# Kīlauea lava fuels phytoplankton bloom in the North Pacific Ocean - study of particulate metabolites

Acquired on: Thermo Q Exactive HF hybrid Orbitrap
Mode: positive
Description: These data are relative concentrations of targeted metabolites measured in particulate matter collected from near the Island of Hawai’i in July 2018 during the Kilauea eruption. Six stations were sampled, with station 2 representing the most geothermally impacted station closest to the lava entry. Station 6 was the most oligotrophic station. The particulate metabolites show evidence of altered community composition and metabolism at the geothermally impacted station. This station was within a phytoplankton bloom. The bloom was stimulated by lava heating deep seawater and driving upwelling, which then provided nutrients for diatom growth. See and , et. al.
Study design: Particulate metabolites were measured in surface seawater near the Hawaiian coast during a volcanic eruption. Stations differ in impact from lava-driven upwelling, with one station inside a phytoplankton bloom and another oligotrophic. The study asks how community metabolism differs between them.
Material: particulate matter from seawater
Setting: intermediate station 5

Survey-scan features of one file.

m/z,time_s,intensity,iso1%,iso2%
100.025,46,3.7e6,15,16
125.038,46,3.2e6,-,-
375.037,46,2.5e6,13,-
268.079,46,2.0e6,-,-
397.020,46,1.3e6,-,-
123.040,46,2.1e7,-,-
152.071,46,3.1e6,-,-
90.526,46,1.2e6,-,-
151.061,47,3.0e6,-,-
169.072,47,1.3e6,-,-
138.055,47,1.8e7,7,-
155.081,47,8.6e6,7,-
158.118,47,1.3e6,-,-
95.050,48,1.5e6,-,-
164.920,48,8.3e6,-,-
201.123,48,3.6e6,10,-
157.097,48,9.2e5,-,-
329.134,48,3.6e6,14,-
161.063,48,1.2e6,-,-
124.041,50,2.0e6,-,-
95.050,50,1.6e6,-,-
170.117,50,2.7e6,8,-
212.139,50,1.3e7,11,-
142.939,50,2.4e6,-,-
160.133,51,2.1e6,8,-
268.079,52,1.3e6,11,-
246.097,52,5.2e6,10,-
153.074,52,2.6e7,6,-
171.084,52,2.3e7,6,1
154.077,52,2.2e6,-,-
172.088,52,1.8e6,6,-
190.144,52,1.1e6,-,-
112.051,52,1.0e6,-,-
193.089,53,3.7e7,9,4
131.070,53,8.3e6,7,-
166.086,53,6.0e6,9,-
133.099,53,4.2e6,7,-
303.155,53,1.4e6,11,-
204.123,53,1.3e6,-,-
307.083,53,9.9e5,-,-
124.040,53,5.3e6,5,-
95.050,53,2.1e6,-,-
158.118,53,1.9e6,-,-
347.145,53,1.1e6,-,-
329.134,53,1.6e7,15,1
271.129,53,2.7e6,11,-
189.076,53,2.7e6,-,-
182.067,53,2.3e6,-,-
259.129,53,1.5e6,-,-
245.099,54,1.8e6,21,-
194.129,54,1.7e6,9,-
139.050,54,1.1e6,-,-
242.150,54,1.0e6,-,-
136.062,54,2.1e7,5,-
214.065,54,2.7e6,9,4
189.005,54,1.4e6,-,-
202.180,54,9.2e5,-,-
288.192,54,2.4e6,12,-
167.023,54,1.7e6,-,-
227.081,54,1.2e6,11,12
202.032,54,1.2e6,7,-
204.066,54,1.1e6,10,12
153.054,55,9.8e5,-,-
152.057,55,5.7e7,5,-
173.078,55,8.5e6,6,-
174.039,55,7.4e6,5,-
151.096,55,1.2e6,-,-
212.139,55,1.2e6,10,-
285.144,55,2.0e7,14,1
416.178,57,1.0e6,17,-
180.102,58,1.0e7,11,-
182.081,58,4.3e6,9,-
136.076,58,1.3e6,7,-
185.165,59,1.1e6,9,-
121.040,61,1.7e6,6,-
260.113,61,6.0e6,12,-
100.112,61,1.2e6,6,-
139.050,61,1.1e6,5,23
268.104,62,8.4e6,11,1
273.089,62,2.9e6,10,-
136.062,62,1.8e6,5,-
172.956,63,9.5e5,-,-
217.105,63,7.7e6,8,1
195.123,63,1.9e6,8,-
137.046,64,5.7e6,5,-
157.084,65,1.9e6,6,-
199.180,65,1.5e6,13,-
164.057,66,1.9e6,6,-
128.131,66,1.3e6,11,-
174.136,67,2.6e6,9,-
166.086,68,3.7e6,9,-
120.081,68,3.0e6,9,-
285.144,70,6.1e6,14,-
157.084,73,3.8e6,6,-
135.102,73,1.8e6,6,-
95.050,73,2.3e6,-,-
158.961,76,1.6e6,-,-
239.149,78,2.3e6,11,-
261.131,78,2.0e6,10,-
100.076,79,1.7e6,5,-
